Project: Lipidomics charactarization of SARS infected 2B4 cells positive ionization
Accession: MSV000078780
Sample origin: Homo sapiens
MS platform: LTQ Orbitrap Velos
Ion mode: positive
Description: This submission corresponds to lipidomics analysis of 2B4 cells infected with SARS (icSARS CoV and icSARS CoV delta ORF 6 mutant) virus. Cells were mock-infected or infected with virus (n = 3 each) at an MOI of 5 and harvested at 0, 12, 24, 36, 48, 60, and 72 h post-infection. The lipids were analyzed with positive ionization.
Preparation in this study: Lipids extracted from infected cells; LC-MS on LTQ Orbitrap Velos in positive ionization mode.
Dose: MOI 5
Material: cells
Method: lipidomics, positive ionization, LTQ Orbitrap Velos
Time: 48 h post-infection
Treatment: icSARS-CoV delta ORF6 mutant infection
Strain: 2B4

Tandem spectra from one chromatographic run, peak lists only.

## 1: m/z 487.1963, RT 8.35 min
50-100%: [119.0277 / 469.2429]
5-20%: [367.1068 / 441.2487 / 457.1234 / 470.2173]
0-5%: [132.9645 / 251.1552 / 279.2403 / 303.1888 / 351.1561 / 371.3194 / 417.1803 / 443.3039 / 468.4131 / 478.1396]

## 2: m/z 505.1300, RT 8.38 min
50-100%: [487.2404 / 488.1737]
20-50%: [431.2006]
5-20%: [369.1784 / 386.2292 / 432.2588 / 445.1971 / 459.3105 / 461.2566 / 469.2090 / 470.1639 / 475.3054 / 486.3535 / 496.0121 / 496.9548 / 505.1239]
0-5%: [283.0787 / 391.1885 / 425.2361 / 449.0791 / 458.1612 / 460.2344 / 476.9526 / 489.1502 / 493.4398]

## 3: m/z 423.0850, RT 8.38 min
50-100%: [341.0068 / 423.0848]
5-20%: [249.1460 / 258.9287 / 309.2037 / 353.2296 / 391.0356]
0-5%: [99.0806 / 133.0649 / 225.1964 / 251.1615 / 255.1565 / 263.1618 / 409.0476]

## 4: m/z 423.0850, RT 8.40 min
50-100%: [405.2034]
20-50%: [309.1862 / 340.9914 / 353.2311 / 406.1819]
5-20%: [251.2137 / 352.2141 / 363.1914 / 377.2651 / 387.2106 / 388.2945 / 391.1242 / 404.4485 / 414.6821]
0-5%: [227.2423 / 245.1827 / 287.1048 / 343.1711 / 349.1552 / 361.0505 / 367.2550 / 379.2563 / 381.1757 / 382.0951 / 395.2650 / 413.2308]

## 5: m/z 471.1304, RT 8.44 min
50-100%: [453.2370]
20-50%: [441.3282 / 454.2792]
5-20%: [119.1167 / 221.1725 / 357.1618 / 371.2150 / 377.0664 / 381.3069 / 382.2771 / 400.3585 / 401.2338 / 411.2950 / 415.2618 / 425.1727 / 427.2845 / 435.2951 / 452.3477 / 461.7014]
0-5%: [227.0603 / 251.0873 / 270.7527 / 335.1899 / 356.2420 / 359.2247 / 369.4080 / 395.2715 / 397.2460 / 399.3153 / 412.7957 / 436.2483 / 439.2690 / 440.2303 / 443.3076 / 444.8574 / 462.7697]

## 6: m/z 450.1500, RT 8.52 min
50-100%: [394.0499]
20-50%: [393.0418]
5-20%: [433.1670]
0-5%: [432.1845]

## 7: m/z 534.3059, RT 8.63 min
50-100%: [516.3206 / 517.2405]
20-50%: [499.2511]
5-20%: [397.9206 / 447.2744 / 461.2344 / 474.1800 / 489.4136 / 492.8201 / 498.3071 / 515.4127 / 522.7432 / 525.1390 / 525.8214]
0-5%: [259.0948 / 471.2443 / 488.2583 / 491.2968 / 504.2551 / 506.2201 / 511.9300 / 518.2393]

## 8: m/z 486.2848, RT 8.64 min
50-100%: [469.1563]
20-50%: [263.0444 / 468.1465]
5-20%: [119.0856 / 133.0646 / 222.0427 / 238.0457 / 307.7100 / 363.7872 / 372.2314 / 416.1472 / 439.1502 / 440.1545 / 453.7082 / 462.9264 / 468.2411]
0-5%: [175.8888 / 327.2591]

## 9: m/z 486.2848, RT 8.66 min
50-100%: [468.2632 / 469.1802]
20-50%: [477.7182]
5-20%: [366.2018 / 372.1697 / 399.2238 / 410.1264 / 413.2357 / 426.2108 / 440.2539 / 442.2000 / 451.3318 / 458.3091 / 470.1042 / 480.1176]
0-5%: [271.1785 / 282.9149 / 357.1158 / 386.3305 / 388.3474 / 396.1483 / 429.0935 / 430.1112 / 437.3614 / 439.3319 / 441.1930 / 445.2283 / 462.9043 / 464.0928 / 471.0628 / 472.6939 / 475.0773]

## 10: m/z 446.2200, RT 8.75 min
50-100%: [429.1880]
20-50%: [428.2448 / 430.1179]
5-20%: [174.8813 / 411.1696 / 437.3963]
0-5%: [279.1005 / 335.1203 / 342.0446 / 427.2675]

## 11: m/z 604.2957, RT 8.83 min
50-100%: [513.1759 / 569.2407]
20-50%: [587.2596]
5-20%: [469.2189 / 485.1632 / 525.2206 / 531.1724 / 543.2490 / 586.2502]
0-5%: [375.1949 / 467.1590 / 487.2348]

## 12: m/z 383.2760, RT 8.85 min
50-100%: [269.1272 / 313.1254]
20-50%: [165.0382 / 209.0359 / 365.1385]
5-20%: [119.0002 / 133.0008 / 247.1055 / 337.1908 / 366.1062]
0-5%: [233.1500 / 262.9905 / 323.1912 / 327.0992 / 339.2046 / 347.1432]

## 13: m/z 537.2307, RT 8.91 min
50-100%: [481.1557 / 519.4772 / 520.1569]
20-50%: [452.1594 / 502.2158 / 504.0848]
5-20%: [181.0527 / 239.1632 / 267.1986 / 281.0277 / 282.0090 / 298.2424 / 455.0240 / 501.2404 / 507.2397 / 518.4251 / 520.9945 / 527.9287]
0-5%: [270.2689 / 423.0268 / 477.2175 / 491.3047 / 493.1829 / 495.5126 / 528.8581]

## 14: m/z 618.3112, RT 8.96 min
50-100%: [583.4094 / 600.1544 / 601.2655]
20-50%: [582.7736]
5-20%: [482.2435 / 483.2691 / 486.2046 / 487.1242 / 499.1776 / 504.1649 / 507.2825 / 509.2711 / 555.3882 / 565.2584 / 575.3764 / 581.6317 / 588.3193 / 606.6216 / 609.0536]
0-5%: [291.0955 / 429.2586 / 485.1753 / 511.4300 / 518.0848 / 520.6355 / 527.2670 / 543.3840 / 544.4435 / 545.2581 / 557.2915 / 558.3283 / 572.3141 / 574.4581 / 580.6000 / 586.3513 / 587.3535]

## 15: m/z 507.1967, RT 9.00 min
50-100%: [490.1564]
20-50%: [427.1441]
5-20%: [472.1611 / 489.2591]
0-5%: [371.1576]

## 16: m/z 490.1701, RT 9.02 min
50-100%: [119.0285 / 472.1965]
20-50%: [133.0166 / 396.1562 / 413.1411 / 427.1576 / 444.1861 / 455.2167 / 473.2196 / 481.4183]
5-20%: [135.1055 / 149.0290 / 205.0191 / 246.1036 / 265.0502 / 279.1741 / 281.0882 / 295.1724 / 298.1010 / 299.1331 / 340.0493 / 414.1617 / 416.2187 / 430.2770 / 431.2433 / 447.1088 / 454.3207 / 460.2294 / 471.2484]
0-5%: [174.0696 / 185.0479 / 293.1231 / 324.1052 / 353.1984 / 445.2509 / 490.1632]

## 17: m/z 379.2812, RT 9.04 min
50-100%: [265.1939 / 309.2009]
5-20%: [303.2334 / 333.2492 / 361.2034 / 362.1478]
0-5%: [233.1377 / 349.2913]

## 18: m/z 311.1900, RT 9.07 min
50-100%: [293.1407]
20-50%: [255.1195]
5-20%: [209.0848 / 265.1406 / 275.1458 / 279.1635]
0-5%: [147.0429 / 251.1911 / 281.1646 / 283.1688 / 294.2496]

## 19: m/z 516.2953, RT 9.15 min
50-100%: [481.0398 / 498.2476 / 499.1969]
20-50%: [355.2562 / 429.1527 / 507.2348]
5-20%: [327.2002 / 375.2214 / 379.9170 / 405.1473 / 410.3969 / 422.1601 / 430.9004 / 445.3038 / 453.2787 / 455.2823 / 456.2491 / 463.4875 / 469.3935 / 470.2374 / 472.2961 / 473.1263 / 485.2430 / 486.2953 / 488.2153 / 497.2946 / 508.0085]
0-5%: [279.1824 / 295.1838 / 413.0986 / 444.0034 / 452.3176 / 471.1448 / 474.8682 / 484.3733 / 505.0652]

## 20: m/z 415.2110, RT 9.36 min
50-100%: [119.0555 / 397.1136]
20-50%: [295.0788]
5-20%: [127.0009 / 133.0199 / 203.0782 / 277.0594 / 279.1532 / 313.1457 / 345.0646 / 379.1609 / 398.1455]
0-5%: [91.0544 / 195.0648 / 265.0641 / 299.1301 / 321.1161 / 343.1437 / 369.2543 / 387.2586]

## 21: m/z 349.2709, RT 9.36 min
50-100%: [279.1931]
20-50%: [151.0728 / 197.1146 / 233.1511 / 235.1668]
5-20%: [221.1510 / 349.2708]
0-5%: [165.0885 / 209.1147 / 303.2296]

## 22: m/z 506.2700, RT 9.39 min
50-100%: [471.2513]
20-50%: [470.2475]
5-20%: [488.2739 / 489.2467]
0-5%: [453.2156 / 469.2433]

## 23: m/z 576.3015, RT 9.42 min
50-100%: [541.2491 / 559.2604]
20-50%: [558.2739]
5-20%: [485.1667 / 503.1949 / 515.3660 / 546.3057]
0-5%: [184.0651 / 439.2264 / 457.1581 / 469.1080 / 497.1230 / 513.3463 / 540.3691 / 567.7344]

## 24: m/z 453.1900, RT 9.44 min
50-100%: [435.2890]
5-20%: [210.1364 / 221.0497 / 226.1468 / 227.1772 / 243.2170 / 244.2393 / 333.2147 / 359.2148 / 397.1306 / 407.2057 / 409.2752 / 417.3233 / 418.2289 / 425.2241 / 434.4153 / 436.2825]
0-5%: [303.0740 / 317.0554 / 347.1670 / 368.1204 / 393.2614 / 395.2776 / 423.2610 / 444.0861]

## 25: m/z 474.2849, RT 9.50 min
50-100%: [456.1900 / 457.1770]
20-50%: [428.1498 / 439.2463]
5-20%: [119.0382 / 132.9912 / 237.1839 / 265.0633 / 279.1086 / 340.0479 / 397.1952 / 411.2232 / 414.2131 / 429.1136 / 438.3322 / 465.4537]
0-5%: [120.0912 / 252.0777 / 280.0839 / 307.1460 / 323.1367 / 345.1229 / 352.1706 / 354.1680 / 363.0102 / 387.0939 / 398.0777 / 410.0627 / 413.2340 / 425.1449 / 430.2502 / 432.2128 / 442.1784 / 444.1956 / 446.2111 / 459.0819]

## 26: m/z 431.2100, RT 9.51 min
50-100%: [158.9640]
20-50%: [133.0647 / 134.0681 / 311.2947]
5-20%: [98.9843 / 135.0801 / 386.0959]
0-5%: [119.0854 / 135.0720 / 208.9524 / 312.2975 / 413.0744]

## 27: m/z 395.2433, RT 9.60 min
50-100%: [221.0370]
20-50%: [277.1085 / 339.1288]
5-20%: [201.0239 / 203.0237 / 295.1265 / 347.1555 / 377.1576]
0-5%: [83.0482 / 85.0199 / 101.0218 / 175.0425 / 239.0413]

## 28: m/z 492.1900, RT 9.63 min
50-100%: [474.2341 / 475.2347]
20-50%: [415.1982 / 446.1920 / 457.1361]
5-20%: [119.1565 / 254.1369 / 279.1434 / 297.0695 / 298.2398 / 356.1347 / 358.0961 / 407.1395 / 411.1164 / 429.2524 / 432.2141 / 473.2614 / 483.2477 / 483.9279]
0-5%: [151.0849 / 340.1327 / 341.1585 / 386.1688 / 398.1331 / 403.0597 / 431.0863 / 447.3461 / 448.1965 / 460.1892 / 462.4298 / 464.3117 / 476.0946 / 482.4547]

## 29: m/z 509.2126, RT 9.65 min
50-100%: [424.1702 / 509.2132]
20-50%: [453.1731]
5-20%: [247.1447 / 409.1470]
0-5%: [95.0859 / 109.1020 / 119.0855 / 133.0648 / 136.0755 / 219.1503 / 235.1455 / 272.0867 / 283.1445 / 311.1376 / 491.2186]

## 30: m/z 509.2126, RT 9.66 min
50-100%: [453.1612 / 491.1682 / 492.1837]
20-50%: [424.1651 / 481.2841]
5-20%: [373.0843 / 381.2073 / 410.1951 / 449.2186 / 463.2608 / 465.2089 / 473.2987 / 474.2769 / 500.7374]
0-5%: [297.1568 / 346.2455 / 395.1993 / 429.1659 / 464.2876 / 477.3067 / 479.2008]

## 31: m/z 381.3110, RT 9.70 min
50-100%: [346.2376 / 363.2440 / 364.2487]
5-20%: [311.1888 / 328.2245 / 329.2050 / 335.1797 / 347.2134]
0-5%: [345.1504]

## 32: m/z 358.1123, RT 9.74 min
50-100%: [312.0928 / 340.1072]
20-50%: [295.0891 / 341.1220]
5-20%: [148.9694 / 191.0574 / 269.0994 / 277.0569 / 294.0499 / 322.2106 / 339.2539]
0-5%: [147.0794 / 193.9849 / 311.2058 / 313.0766 / 323.1404 / 341.9739]

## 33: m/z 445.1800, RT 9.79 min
50-100%: [279.0993 / 295.1546 / 427.2075 / 429.0970]
20-50%: [149.0414 / 339.1971 / 357.2126]
5-20%: [119.0267 / 133.0213 / 281.1108 / 297.1586 / 325.1610 / 341.1187 / 383.2395 / 387.1692 / 399.1909 / 401.2318 / 409.2000 / 426.2590 / 428.2157]
0-5%: [307.1360 / 309.1849 / 311.1401 / 313.2289 / 343.2013 / 351.1529 / 369.2822 / 385.1541 / 389.1748 / 403.2246 / 410.2547 / 413.2295 / 436.8186]

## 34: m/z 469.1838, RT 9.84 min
50-100%: [451.2215]
20-50%: [319.0591]
5-20%: [301.1302 / 367.1582 / 375.1738 / 395.2301 / 409.0311 / 413.1899 / 423.2197 / 433.2721 / 439.3743 / 450.3203 / 452.2255 / 460.8484]
0-5%: [133.0337 / 173.0650 / 245.0771 / 259.1787 / 317.1848 / 321.1678 / 333.1476 / 335.1988 / 369.2235 / 385.0805 / 416.3003 / 425.2143 / 434.3235 / 441.2646]

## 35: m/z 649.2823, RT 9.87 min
50-100%: [558.1867 / 576.2202]
20-50%: [512.2185 / 514.2355 / 530.2090 / 614.2875 / 631.3983 / 632.3475]
5-20%: [420.1942 / 532.2639 / 588.3743]
0-5%: [513.2221 / 589.3848 / 613.4067 / 619.1687 / 620.0779]

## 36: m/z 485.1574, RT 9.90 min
50-100%: [337.0792 / 467.2476]
20-50%: [468.2775]
5-20%: [291.0906 / 321.1865 / 335.1693 / 371.1027 / 391.1420 / 411.1688 / 425.2740 / 439.2315 / 449.2236 / 450.3137 / 453.1386 / 455.2606 / 457.2524 / 466.2751]
0-5%: [293.1263 / 313.1294 / 349.0446 / 369.2138 / 379.1674 / 395.2747 / 399.1944 / 409.1813 / 413.3165 / 415.1867 / 422.2235 / 429.1516 / 441.1190 / 443.1623 / 475.8199 / 476.8230]

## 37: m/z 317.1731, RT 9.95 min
50-100%: [299.1243]
20-50%: [271.1375]
5-20%: [261.0779 / 279.1470 / 289.1451]
0-5%: [281.1313 / 298.2249]

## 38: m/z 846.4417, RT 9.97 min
50-100%: [415.2161 / 432.2848]
20-50%: [829.2669 / 846.4531]
5-20%: [295.0303 / 529.3336 / 598.3970 / 609.3677 / 615.5121 / 677.3418 / 689.3481 / 697.1299 / 730.2927 / 759.6700 / 811.3288 / 820.0995]
0-5%: [383.0447 / 416.0323 / 473.3987 / 475.2212 / 507.2635 / 605.3868 / 637.4463 / 654.4427 / 713.3168 / 732.0752 / 747.5070 / 800.3181 / 825.7513 / 830.3752]

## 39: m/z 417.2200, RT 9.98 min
50-100%: [119.0855 / 120.0888]
5-20%: [121.0921]

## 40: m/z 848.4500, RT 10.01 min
50-100%: [813.3650 / 830.5292 / 831.2486 / 848.4435]
20-50%: [415.7007 / 416.3481 / 417.3293 / 663.5310 / 712.6122 / 713.3663 / 715.3249 / 757.6625 / 785.5538 / 802.6859 / 803.7562 / 832.0436]
5-20%: [432.2407 / 434.2607 / 439.4821 / 454.2875 / 489.2144 / 576.0472 / 661.7820 / 681.1964 / 711.3962 / 718.5806 / 747.5858 / 764.3547 / 768.4792 / 788.4102 / 792.4264 / 805.3921 / 816.5229 / 820.3365 / 821.5619 / 829.8796]
